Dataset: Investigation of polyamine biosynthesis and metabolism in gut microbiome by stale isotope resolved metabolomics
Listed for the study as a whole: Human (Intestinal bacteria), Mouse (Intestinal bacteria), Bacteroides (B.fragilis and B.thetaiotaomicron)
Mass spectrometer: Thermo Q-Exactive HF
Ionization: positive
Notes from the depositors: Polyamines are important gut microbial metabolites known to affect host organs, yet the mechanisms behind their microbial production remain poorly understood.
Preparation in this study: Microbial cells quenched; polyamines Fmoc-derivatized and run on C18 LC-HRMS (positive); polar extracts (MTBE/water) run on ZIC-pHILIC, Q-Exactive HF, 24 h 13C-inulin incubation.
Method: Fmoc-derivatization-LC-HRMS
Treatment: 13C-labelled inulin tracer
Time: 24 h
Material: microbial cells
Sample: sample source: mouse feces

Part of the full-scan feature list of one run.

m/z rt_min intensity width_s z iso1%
147.0802 7.99 5.4e5 5 - -
101.0964 8.00 1.9e6 14 1 7
179.0199 8.00 1.4e6 4 3 23
400.2324 8.00 1.2e6 7 - -
226.0706 8.00 1.1e6 5 - -
369.2077 8.00 9.7e5 4 1 24
271.2626 8.00 7.1e5 24 - -
102.1280 8.00 2.7e6 10 - -
118.0652 8.00 1.2e6 6 - -
224.1276 8.00 9.5e5 24 - -
130.1185 8.01 8.4e5 4 - -
214.1221 8.01 2.1e6 2 1 18
226.0197 8.01 1.3e6 5 1 11
365.1952 8.01 1.1e6 5 - -
295.2870 8.02 2.9e6 8 1 18
405.1876 8.02 2.2e6 6 - -
448.0875 8.02 1.6e6 5 1 25
351.0817 8.02 8.0e5 7 - -
470.0697 8.02 6.3e5 4 - -
182.0680 8.02 5.3e5 7 - -
179.1499 8.02 1.0e6 4 - -
337.1143 8.02 7.3e5 6 - -
93.0654 8.02 5.1e5 6 - -
127.1118 8.04 7.9e5 16 - -
89.0601 8.04 3.7e6 11 - -
91.0394 8.04 1.7e6 35 - -
268.1326 8.04 9.8e5 7 - -
87.0809 8.04 8.5e5 50 - -
121.1012 8.04 7.9e5 17 - -
130.1986 8.04 7.6e5 6 - -
179.0778 8.05 3.0e6 4 - -
104.0497 8.05 2.5e6 5 - -
315.1326 8.05 9.6e5 6 1 13
149.0959 8.05 6.8e5 10 - -
350.0783 8.06 3.4e6 7 - -
217.1066 8.06 1.5e6 6 1 20
383.2058 8.06 8.3e5 7 1 29
332.3154 8.06 8.2e5 5 1 15
357.1801 8.06 2.9e6 11 1 26
102.1280 8.06 2.4e6 9 - -
136.0214 8.06 2.1e6 18 - -
88.0397 8.06 7.1e5 7 - -
343.1646 8.06 6.5e5 6 - -
135.0803 8.07 1.1e6 9 - -
153.0908 8.07 6.5e5 9 - -
153.1272 8.08 3.5e6 73 - -
304.2994 8.08 3.5e6 6 1 23
131.1560 8.08 1.0e6 1 - -
179.0787 8.09 1.1e6 2 - -
104.0497 8.10 3.1e6 1 1 11
79.0548 8.10 1.9e6 27 - -
101.0964 8.10 1.5e6 6 - -
81.0704 8.10 2.5e6 16 - -
193.1010 8.10 1.6e6 5 1 20
441.2013 8.10 1.3e6 7 1 28
495.1189 8.11 3.1e6 5 1 27
130.1188 8.11 8.1e5 7 - -
114.0915 8.12 3.1e6 5 - -
251.0691 8.13 1.3e6 6 1 13
130.1655 8.13 1.0e6 34 - -
256.2993 8.13 8.8e5 7 1 16
275.2578 8.13 5.3e5 33 - -
130.1543 8.14 2.2e6 14 - -
88.1125 8.15 2.2e6 14 - -
386.2149 8.15 1.4e6 10 - -
81.0704 8.16 2.5e6 4 - -
91.0394 8.16 1.8e6 13 - -
371.1958 8.17 6.7e5 11 1 33
144.0652 8.17 6.6e5 7 - -
102.0633 8.17 5.3e5 9 - -
123.1029 8.17 5.3e5 7 - -
378.1094 8.17 2.8e6 8 1 22
130.1548 8.17 2.2e6 3 - -
116.0527 8.17 1.9e6 38 - -
179.0787 8.17 7.0e5 5 - -
345.1704 8.18 1.1e6 7 - -
101.0963 8.19 1.6e6 3 - -
701.2821 8.19 9.1e5 6 1 40
89.0601 8.20 3.8e6 5 - -
322.1431 8.20 1.1e6 7 1 27
130.1544 8.20 2.5e6 11 - -
219.0947 8.20 9.2e5 6 - -
130.1988 8.20 8.3e5 3 - -
102.1280 8.21 2.5e6 4 - -
130.1548 8.22 2.3e6 2 - -
136.0213 8.22 1.9e6 7 1 9
139.1116 8.22 1.6e6 47 - -
80.0500 8.22 1.5e6 15 - -
88.0761 8.22 6.7e5 36 - -
130.1192 8.23 7.7e5 2 1 8
131.1647 8.25 8.5e5 12 - -
81.0704 8.26 2.5e6 7 - -
100.0841 8.26 6.2e5 26 - -
213.0462 8.27 1.8e6 5 1 15
101.0964 8.27 1.3e6 1 1 13
131.1560 8.27 1.2e6 3 - -
172.1693 8.27 1.1e6 7 - -
114.0915 8.28 3.1e6 2 - -
130.1181 8.28 7.0e5 2 - -
130.1982 8.28 8.9e5 2 - -
